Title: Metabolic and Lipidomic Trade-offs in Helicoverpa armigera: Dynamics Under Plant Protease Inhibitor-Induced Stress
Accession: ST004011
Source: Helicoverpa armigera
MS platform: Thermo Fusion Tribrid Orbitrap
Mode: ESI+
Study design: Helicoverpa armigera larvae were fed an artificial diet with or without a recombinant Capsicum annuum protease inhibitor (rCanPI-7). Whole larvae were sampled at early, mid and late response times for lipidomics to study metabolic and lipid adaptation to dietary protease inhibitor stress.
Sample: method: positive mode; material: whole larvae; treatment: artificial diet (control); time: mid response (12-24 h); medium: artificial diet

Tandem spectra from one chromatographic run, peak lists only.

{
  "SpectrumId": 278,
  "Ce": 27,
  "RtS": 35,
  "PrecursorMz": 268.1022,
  "ions": {"136.0610": 100, "209.1272": 3, "268.1029": 2}
}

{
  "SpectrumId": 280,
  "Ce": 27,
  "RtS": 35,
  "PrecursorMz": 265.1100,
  "ions": {"81.0443": 3, "122.0706": 100, "144.0469": 27}
}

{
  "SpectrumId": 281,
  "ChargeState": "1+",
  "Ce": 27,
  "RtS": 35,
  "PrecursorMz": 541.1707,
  "ions": {"86.0958": 9, "99.9000": 9, "116.0697": 11, "148.8394": 15, "148.8497": 12, "148.8614": 12, "152.1843": 8, "183.1476": 10, "185.0311": 10, "197.1275": 11, "211.1424": 15, "212.1458": 9, "213.1222": 8, "215.1376": 9, "229.1530": 16, "327.1319": 9, "428.2546": 23, "541.1709": 100}
}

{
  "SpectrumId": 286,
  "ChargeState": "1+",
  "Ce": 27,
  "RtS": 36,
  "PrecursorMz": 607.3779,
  "ions": {"86.0959": 2, "103.8720": 2, "104.1064": 2, "116.0699": 3, "118.0857": 3, "120.0800": 2, "169.1326": 14, "197.1272": 33, "213.1220": 100, "223.1535": 3, "251.1486": 4, "258.1080": 5, "296.1948": 70, "306.1779": 2, "312.1898": 4, "357.2116": 7, "367.2678": 22, "395.2630": 27}
}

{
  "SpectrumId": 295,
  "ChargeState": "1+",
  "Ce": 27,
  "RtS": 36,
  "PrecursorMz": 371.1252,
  "ions": {"84.0804": 5, "89.0590": 4, "118.0856": 64, "129.1013": 2, "130.0857": 2, "176.0444": 4, "177.0476": 3, "195.1114": 7, "197.1271": 3, "208.0703": 17, "209.0743": 21, "222.9864": 3, "254.1594": 100, "371.1254": 3}
}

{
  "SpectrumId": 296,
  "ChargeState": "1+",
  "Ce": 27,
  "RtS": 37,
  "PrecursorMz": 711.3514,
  "ions": {"103.9074": 8, "104.1062": 10, "195.1116": 9, "207.0127": 9, "211.1434": 10, "213.1217": 31, "217.1171": 8, "222.9872": 16, "296.0625": 8, "296.1596": 11, "310.1740": 100, "312.1900": 18, "406.3387": 8, "406.3719": 9, "406.4024": 8, "407.2269": 12, "427.2535": 7, "508.2731": 34}
}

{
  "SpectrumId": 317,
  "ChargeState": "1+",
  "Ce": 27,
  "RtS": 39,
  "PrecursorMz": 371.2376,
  "ions": {"118.0856": 56, "195.1115": 7, "209.0741": 2, "254.1594": 100}
}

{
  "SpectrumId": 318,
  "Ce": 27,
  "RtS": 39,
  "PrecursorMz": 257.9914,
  "ions": {"86.0960": 7, "104.1066": 100, "124.9992": 14, "184.0722": 11}
}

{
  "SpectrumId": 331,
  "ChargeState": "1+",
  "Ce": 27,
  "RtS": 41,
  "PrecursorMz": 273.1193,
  "ions": {"118.0856": 2, "156.0412": 100, "156.1484": 5}
}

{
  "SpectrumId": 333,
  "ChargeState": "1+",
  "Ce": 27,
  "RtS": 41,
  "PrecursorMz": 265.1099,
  "ions": {"81.0444": 3, "120.0800": 4, "122.0706": 100, "144.0469": 27}
}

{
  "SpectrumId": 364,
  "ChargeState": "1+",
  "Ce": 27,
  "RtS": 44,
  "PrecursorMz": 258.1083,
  "ions": {"86.0961": 7, "104.1065": 100, "124.9992": 15, "184.0723": 12, "258.1085": 4}
}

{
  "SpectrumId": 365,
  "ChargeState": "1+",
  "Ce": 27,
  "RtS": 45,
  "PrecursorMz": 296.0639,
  "ions": {"86.0960": 17, "104.1065": 100, "134.0705": 3, "236.9910": 17, "296.0641": 5}
}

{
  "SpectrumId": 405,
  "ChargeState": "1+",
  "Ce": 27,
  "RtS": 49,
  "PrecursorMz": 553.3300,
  "ions": {"86.0961": 3, "104.1065": 16, "105.1097": 4, "184.0721": 100, "185.0756": 22, "222.0277": 2, "535.3185": 5, "553.3311": 2}
}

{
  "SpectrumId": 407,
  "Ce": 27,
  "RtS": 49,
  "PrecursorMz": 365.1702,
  "ions": {"84.0803": 34, "100.9003": 30, "107.0842": 32, "123.0794": 37, "150.1237": 30, "175.7906": 33, "213.9304": 33, "219.1743": 34, "259.1674": 100, "365.1724": 49}
}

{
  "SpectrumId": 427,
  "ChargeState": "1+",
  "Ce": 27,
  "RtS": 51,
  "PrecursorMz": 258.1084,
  "ions": {"86.0960": 8, "104.1064": 100, "124.9991": 14, "184.0721": 10, "258.1082": 3}
}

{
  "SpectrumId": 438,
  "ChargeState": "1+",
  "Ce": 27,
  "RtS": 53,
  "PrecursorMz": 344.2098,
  "ions": {"81.0693": 2, "89.0590": 2, "91.0535": 2, "93.0691": 2, "95.0848": 2, "97.0640": 2, "99.0796": 2, "107.0848": 2, "109.0639": 2, "119.0846": 2, "121.1001": 2, "123.0794": 2, "131.0844": 2, "147.1156": 2, "273.1829": 2, "291.1937": 2, "326.3032": 2, "344.2097": 100}
}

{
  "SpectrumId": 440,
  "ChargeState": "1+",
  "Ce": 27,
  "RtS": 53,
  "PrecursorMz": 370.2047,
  "ions": {"84.0802": 4, "105.0690": 8, "106.0724": 6, "114.9583": 3, "158.1780": 4, "208.0700": 7, "282.7042": 3, "314.8409": 3, "329.0493": 3, "352.3185": 100, "370.2025": 3}
}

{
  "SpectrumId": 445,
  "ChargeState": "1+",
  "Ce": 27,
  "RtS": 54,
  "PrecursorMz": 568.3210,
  "ions": {"86.0959": 4, "104.1064": 16, "184.0721": 100, "216.0130": 4, "480.2320": 3}
}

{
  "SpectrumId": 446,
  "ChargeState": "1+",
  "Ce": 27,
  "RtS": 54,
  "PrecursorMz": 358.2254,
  "ions": {"184.0718": 1, "211.1312": 1, "358.2252": 100}
}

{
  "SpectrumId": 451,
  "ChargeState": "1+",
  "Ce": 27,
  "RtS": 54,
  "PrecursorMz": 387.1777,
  "ions": {"105.0694": 100, "119.0485": 2, "121.0641": 5}
}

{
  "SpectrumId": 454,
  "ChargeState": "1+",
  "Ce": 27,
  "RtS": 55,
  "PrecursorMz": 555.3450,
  "ions": {"86.0959": 2, "89.0591": 2, "104.1064": 18, "105.1098": 5, "133.0850": 3, "169.0750": 4, "184.0721": 100, "185.0757": 22, "537.3343": 5, "555.3452": 13}
}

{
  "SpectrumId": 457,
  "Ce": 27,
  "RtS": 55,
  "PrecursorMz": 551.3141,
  "ions": {"86.0958": 3, "104.1064": 20, "105.1096": 4, "148.8467": 2, "184.0721": 100, "185.0756": 24, "222.0278": 3, "533.3041": 5, "551.3140": 11}
}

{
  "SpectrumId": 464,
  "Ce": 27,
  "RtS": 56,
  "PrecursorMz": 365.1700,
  "ions": {"79.8845": 20, "84.0803": 22, "136.9257": 22, "156.1703": 20, "217.0776": 25, "220.1766": 33, "326.9136": 21, "348.2799": 35, "365.1701": 100}
}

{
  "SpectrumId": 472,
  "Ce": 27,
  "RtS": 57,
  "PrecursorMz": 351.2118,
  "ions": {"81.0695": 2, "84.0801": 3, "95.0847": 2, "101.0591": 3, "110.9243": 2, "133.1004": 3, "144.0457": 2, "147.1159": 3, "175.1469": 2, "182.1633": 3, "223.1273": 2, "228.1943": 2, "241.1938": 2, "276.8978": 2, "317.9648": 2, "333.2025": 3, "351.2119": 100}
}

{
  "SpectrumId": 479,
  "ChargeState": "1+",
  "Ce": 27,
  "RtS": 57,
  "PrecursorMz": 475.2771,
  "ions": {"89.1069": 100}
}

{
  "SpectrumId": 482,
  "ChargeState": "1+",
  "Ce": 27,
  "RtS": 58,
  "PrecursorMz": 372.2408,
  "ions": {"200.1998": 1, "354.3286": 1, "372.2409": 100}
}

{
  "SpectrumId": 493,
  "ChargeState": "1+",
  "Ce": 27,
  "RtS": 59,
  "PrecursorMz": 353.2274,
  "ions": {"209.1158": 1, "223.1288": 1, "237.1106": 1, "335.2167": 4, "353.2274": 100}
}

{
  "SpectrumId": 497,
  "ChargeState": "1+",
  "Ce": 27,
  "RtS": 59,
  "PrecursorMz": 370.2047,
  "ions": {"105.0694": 4, "106.0726": 2, "334.3082": 3, "352.3185": 100}
}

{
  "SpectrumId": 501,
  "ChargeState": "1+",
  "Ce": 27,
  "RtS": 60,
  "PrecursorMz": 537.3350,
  "ions": {"86.0960": 2, "104.1064": 8, "184.0721": 100, "185.0756": 24, "501.3138": 3, "519.3243": 7}
}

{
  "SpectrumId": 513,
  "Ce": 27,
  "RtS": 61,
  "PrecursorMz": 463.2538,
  "ions": {"91.0569": 15, "92.0598": 2, "149.0439": 10, "150.0435": 4, "167.0544": 12, "168.0541": 4, "223.0623": 2, "225.0412": 3, "226.0420": 4, "325.9853": 3, "341.0159": 7, "342.0160": 16, "343.9950": 4, "359.0258": 33, "360.0262": 100, "430.0860": 13, "463.2498": 14}
}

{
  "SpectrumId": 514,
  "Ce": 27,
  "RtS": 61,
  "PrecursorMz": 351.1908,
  "ions": {"79.0536": 55, "81.0692": 61, "83.0848": 56, "84.0802": 71, "91.0533": 53, "93.0694": 100, "95.0848": 72, "99.0797": 57, "105.0693": 60, "107.0848": 83, "109.1002": 82, "119.0847": 52, "133.1006": 69, "135.1157": 74, "147.1160": 70, "161.1318": 62, "185.1317": 55, "225.1092": 53}
}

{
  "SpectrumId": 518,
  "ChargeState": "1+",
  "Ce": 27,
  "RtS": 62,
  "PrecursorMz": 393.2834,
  "ions": {"376.2568": 100}
}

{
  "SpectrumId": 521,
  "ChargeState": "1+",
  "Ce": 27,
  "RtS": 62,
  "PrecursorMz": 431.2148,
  "ions": {"78.9262": 38, "105.0695": 54, "148.8251": 61, "148.8366": 70, "148.8465": 100, "148.8574": 57, "165.0133": 37, "315.1085": 43, "333.2377": 55}
}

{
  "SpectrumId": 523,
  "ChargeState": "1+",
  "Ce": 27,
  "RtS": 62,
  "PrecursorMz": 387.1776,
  "ions": {"105.0694": 100, "121.0641": 5}
}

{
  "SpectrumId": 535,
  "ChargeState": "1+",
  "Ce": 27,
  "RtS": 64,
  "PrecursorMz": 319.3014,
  "ions": {"88.0753": 4, "102.0909": 2, "256.2619": 7, "257.2652": 52, "301.2912": 5, "319.3015": 100}
}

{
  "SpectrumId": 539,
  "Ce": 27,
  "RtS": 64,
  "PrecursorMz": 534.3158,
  "ions": {"86.0960": 2, "104.1065": 19, "184.0722": 100, "516.3051": 4, "534.3156": 9}
}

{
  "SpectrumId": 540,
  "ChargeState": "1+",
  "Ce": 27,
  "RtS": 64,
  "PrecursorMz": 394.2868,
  "ions": {"377.2601": 100}
}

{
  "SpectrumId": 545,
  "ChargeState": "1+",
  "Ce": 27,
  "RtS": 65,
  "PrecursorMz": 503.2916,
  "ions": {"89.1069": 47, "139.1108": 2, "192.0751": 2, "193.0785": 1, "294.2119": 1, "427.2754": 1, "471.2649": 1, "485.2809": 7, "503.2910": 100}
}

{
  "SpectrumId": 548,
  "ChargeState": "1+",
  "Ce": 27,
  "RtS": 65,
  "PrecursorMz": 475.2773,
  "ions": {"77.9605": 2, "89.1069": 100, "182.8150": 3, "212.9489": 3, "262.7080": 3, "289.6898": 2, "400.9127": 3}
}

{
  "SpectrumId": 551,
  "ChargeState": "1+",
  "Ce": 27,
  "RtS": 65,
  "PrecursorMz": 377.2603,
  "ions": {"123.1406": 1, "141.1083": 1, "148.0958": 1, "200.0393": 8, "209.1267": 1, "210.1303": 1, "293.1851": 1, "293.2027": 2, "294.1869": 4, "295.6771": 1, "302.1840": 2, "303.1872": 6, "308.6744": 1, "359.2502": 1, "360.2866": 2, "377.2601": 100}
}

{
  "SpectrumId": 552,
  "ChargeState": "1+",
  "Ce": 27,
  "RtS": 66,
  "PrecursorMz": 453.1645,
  "ions": {"89.9060": 1, "100.9913": 1, "122.9889": 1, "150.0047": 1, "156.0383": 1, "189.7780": 1, "200.0387": 2, "210.1829": 1, "436.8687": 1, "453.1643": 100}
}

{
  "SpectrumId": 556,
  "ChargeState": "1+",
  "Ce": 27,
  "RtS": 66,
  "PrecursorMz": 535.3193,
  "ions": {"86.0960": 3, "104.1064": 24, "105.1098": 4, "184.0721": 100, "185.0756": 22, "517.3088": 5, "535.3193": 12}
}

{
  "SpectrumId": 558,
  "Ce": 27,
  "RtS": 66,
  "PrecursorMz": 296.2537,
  "ions": {"81.0693": 1, "82.0726": 1, "94.0725": 1, "95.0848": 2, "96.0883": 1, "107.0848": 1, "108.0880": 1, "109.1004": 1, "122.1034": 1, "125.0951": 1, "135.1159": 1, "136.1190": 1, "147.1158": 1, "148.1190": 1, "162.1346": 1, "168.9625": 1, "278.2176": 2, "296.2538": 100}
}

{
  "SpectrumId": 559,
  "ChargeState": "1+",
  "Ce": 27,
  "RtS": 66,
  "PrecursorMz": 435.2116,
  "ions": {"75.0470": 4, "118.0856": 10, "186.2265": 4, "194.0146": 4, "200.0395": 5, "200.9715": 5, "255.1632": 4, "364.9073": 4, "367.2449": 4, "376.2571": 5, "421.3203": 5, "435.2112": 100}
}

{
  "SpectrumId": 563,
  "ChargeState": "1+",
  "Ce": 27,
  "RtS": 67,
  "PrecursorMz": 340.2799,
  "ions": {"251.1236": 1, "340.2797": 100}
}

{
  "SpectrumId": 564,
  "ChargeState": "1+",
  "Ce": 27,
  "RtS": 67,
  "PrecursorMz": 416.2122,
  "ions": {"119.0848": 100, "120.0881": 58, "135.0794": 3, "136.0830": 3, "416.2149": 3}
}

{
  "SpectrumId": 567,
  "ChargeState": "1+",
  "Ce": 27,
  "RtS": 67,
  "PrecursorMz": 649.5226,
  "ions": {"274.2721": 100}
}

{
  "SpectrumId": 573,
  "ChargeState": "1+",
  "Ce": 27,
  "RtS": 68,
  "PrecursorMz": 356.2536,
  "ions": {"95.0853": 35, "104.0938": 30, "109.1006": 29, "200.0398": 28, "238.8302": 27, "289.1771": 30, "356.2534": 100}
}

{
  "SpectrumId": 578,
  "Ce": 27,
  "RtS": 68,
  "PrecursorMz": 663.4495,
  "ions": {"122.9149": 2, "166.0984": 2, "193.8840": 2, "337.2621": 4, "344.1400": 2, "383.1371": 2, "417.7122": 2, "439.1998": 16, "495.2273": 2, "495.2624": 100, "495.3044": 3, "551.3247": 65, "607.3876": 17, "663.4553": 4}
}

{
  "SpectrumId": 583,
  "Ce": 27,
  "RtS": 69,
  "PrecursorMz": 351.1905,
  "ions": {"99.0798": 56, "135.1160": 72, "150.9813": 61, "151.1109": 60, "161.1317": 87, "196.8673": 64, "209.2617": 58, "261.0111": 67, "274.9926": 56, "299.3106": 60, "351.1866": 100}
}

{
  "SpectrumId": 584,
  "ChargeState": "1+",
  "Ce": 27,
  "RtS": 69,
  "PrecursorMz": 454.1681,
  "ions": {"149.9060": 5, "171.8482": 5, "236.7408": 5, "390.2838": 5, "393.8011": 5, "454.1677": 100}
}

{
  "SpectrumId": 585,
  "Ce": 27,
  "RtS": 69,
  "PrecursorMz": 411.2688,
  "ions": {"105.1064": 1, "148.8248": 1, "148.8352": 1, "148.8468": 2, "148.8566": 1, "148.8651": 1, "194.9062": 1, "299.1451": 1, "411.2687": 100}
}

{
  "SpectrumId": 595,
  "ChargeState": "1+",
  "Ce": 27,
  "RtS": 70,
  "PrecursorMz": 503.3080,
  "ions": {"89.1068": 100, "192.0754": 4, "471.2655": 10, "485.2815": 3}
}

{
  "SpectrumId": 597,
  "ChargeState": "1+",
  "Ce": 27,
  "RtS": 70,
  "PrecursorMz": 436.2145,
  "ions": {"82.1062": 19, "83.9231": 21, "84.9301": 20, "329.1431": 21, "436.2127": 100}
}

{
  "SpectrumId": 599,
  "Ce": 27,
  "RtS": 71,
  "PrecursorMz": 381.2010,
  "ions": {"129.0652": 35, "130.0490": 68, "132.9070": 29, "147.0748": 34, "240.2300": 58, "323.2434": 100, "327.9283": 30}
}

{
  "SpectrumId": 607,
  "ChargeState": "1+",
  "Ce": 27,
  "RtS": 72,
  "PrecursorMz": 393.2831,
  "ions": {"376.2568": 100}
}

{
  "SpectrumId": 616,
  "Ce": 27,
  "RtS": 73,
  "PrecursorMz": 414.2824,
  "ions": {"101.0590": 3, "119.0695": 3, "119.0847": 2, "149.0587": 7, "219.1725": 8, "267.1207": 100, "285.1312": 45, "323.1830": 23, "341.1937": 4}
}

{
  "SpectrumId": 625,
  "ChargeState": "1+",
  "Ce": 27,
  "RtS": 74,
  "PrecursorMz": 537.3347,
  "ions": {"86.0960": 2, "104.1064": 12, "105.1097": 2, "184.0721": 100, "185.0757": 23, "469.2611": 6, "519.3245": 6, "537.3352": 4}
}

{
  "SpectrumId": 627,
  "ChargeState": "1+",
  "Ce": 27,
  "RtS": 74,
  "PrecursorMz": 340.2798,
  "ions": {"81.0694": 2, "95.0849": 3, "131.0845": 2, "131.1650": 1, "149.1316": 2, "177.1404": 1, "241.9529": 1, "242.7593": 1, "322.2716": 2, "340.2798": 100}
}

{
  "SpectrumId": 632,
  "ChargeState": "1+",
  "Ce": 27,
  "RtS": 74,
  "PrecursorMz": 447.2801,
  "ions": {"91.0567": 1, "123.0522": 1, "151.0469": 4, "152.0308": 5, "169.0574": 7, "275.1621": 1, "300.2278": 7, "301.2116": 1, "319.2220": 4, "335.2170": 1, "359.0259": 1, "361.0235": 2, "402.2591": 4, "429.2692": 3, "430.2534": 12, "447.2798": 100}
}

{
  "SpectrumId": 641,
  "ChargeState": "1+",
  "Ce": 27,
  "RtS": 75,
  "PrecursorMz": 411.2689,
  "ions": {"101.9496": 1, "248.0650": 1, "299.1446": 1, "352.1960": 1, "411.2689": 100}
}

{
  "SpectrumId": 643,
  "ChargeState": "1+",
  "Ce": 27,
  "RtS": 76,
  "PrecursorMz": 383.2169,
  "ions": {"75.8727": 35, "114.9486": 34, "168.9627": 100, "172.1224": 39, "178.1855": 38, "203.7587": 37, "228.0349": 50, "379.1905": 40, "383.2168": 75}
}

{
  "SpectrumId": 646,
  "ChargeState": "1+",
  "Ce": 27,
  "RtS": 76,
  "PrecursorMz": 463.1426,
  "ions": {"91.0569": 13, "149.0439": 10, "167.0543": 10, "168.0542": 4, "225.0411": 3, "226.0416": 3, "341.0159": 7, "342.0157": 20, "342.9952": 2, "343.9948": 4, "359.0260": 35, "360.0263": 100, "360.2178": 3, "378.2293": 3, "430.0865": 19}
}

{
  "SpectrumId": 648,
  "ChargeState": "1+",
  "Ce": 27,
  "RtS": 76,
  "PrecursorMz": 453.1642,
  "ions": {"104.8923": 11, "307.1918": 10, "310.0450": 12, "453.1644": 100}
}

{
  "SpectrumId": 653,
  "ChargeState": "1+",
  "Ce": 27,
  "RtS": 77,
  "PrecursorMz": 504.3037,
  "ions": {"109.1006": 2, "134.0704": 2, "135.1162": 3, "160.0495": 36, "192.0755": 40, "277.2143": 5, "428.2879": 10, "454.2676": 2, "472.2773": 100, "504.3031": 19}
}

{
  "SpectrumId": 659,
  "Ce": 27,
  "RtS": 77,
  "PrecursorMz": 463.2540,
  "ions": {"91.0569": 13, "149.0439": 10, "167.0543": 12, "168.0530": 2, "225.0413": 3, "226.0414": 2, "325.9852": 2, "341.0146": 7, "342.0154": 14, "342.9946": 2, "343.9953": 5, "359.0260": 32, "360.0264": 86, "360.2186": 7, "378.2289": 4, "430.0875": 15, "463.2539": 100}
}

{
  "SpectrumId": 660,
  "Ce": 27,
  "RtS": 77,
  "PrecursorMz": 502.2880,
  "ions": {"133.1004": 6, "160.0495": 21, "192.0755": 27, "275.1990": 2, "293.2088": 4, "342.1789": 2, "426.2724": 20, "452.2528": 3, "470.2619": 100, "502.2878": 31}
}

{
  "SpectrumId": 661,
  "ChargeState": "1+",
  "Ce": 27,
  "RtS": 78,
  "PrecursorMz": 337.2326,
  "ions": {"337.1852": 1, "337.2326": 100, "337.2708": 1, "337.2802": 1}
}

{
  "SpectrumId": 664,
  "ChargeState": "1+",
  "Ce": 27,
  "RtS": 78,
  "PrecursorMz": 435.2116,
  "ions": {"77.9491": 62, "87.9605": 60, "154.9029": 59, "221.2606": 65, "407.0502": 73, "435.2080": 100}
}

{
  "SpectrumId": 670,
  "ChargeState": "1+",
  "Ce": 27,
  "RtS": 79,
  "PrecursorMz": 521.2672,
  "ions": {"81.0695": 4, "93.0694": 2, "95.0851": 5, "109.1006": 3, "121.1006": 2, "184.0722": 2, "206.0540": 5, "335.2556": 17, "336.2590": 100, "349.2547": 2}
}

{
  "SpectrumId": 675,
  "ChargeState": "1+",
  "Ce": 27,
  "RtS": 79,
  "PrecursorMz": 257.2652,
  "ions": {"88.0752": 4, "89.0786": 2, "257.2651": 100}
}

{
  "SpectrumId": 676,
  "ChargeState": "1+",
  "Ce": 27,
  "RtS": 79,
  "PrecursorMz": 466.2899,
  "ions": {"86.0960": 2, "184.0721": 100}
}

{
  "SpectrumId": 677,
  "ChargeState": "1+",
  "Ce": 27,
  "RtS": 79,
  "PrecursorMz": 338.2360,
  "ions": {"95.0848": 1, "97.1006": 1, "135.1158": 1, "320.2564": 2, "338.2360": 100}
}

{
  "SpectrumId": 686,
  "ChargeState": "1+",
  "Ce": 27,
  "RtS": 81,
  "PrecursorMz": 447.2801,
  "ions": {"123.0522": 1, "151.0469": 4, "152.0309": 4, "169.0574": 7, "300.2278": 8, "301.2119": 1, "319.2222": 3, "323.1557": 1, "335.2177": 1, "361.0232": 1, "402.2589": 4, "412.2427": 1, "429.2697": 2, "430.2535": 12, "447.2800": 100}
}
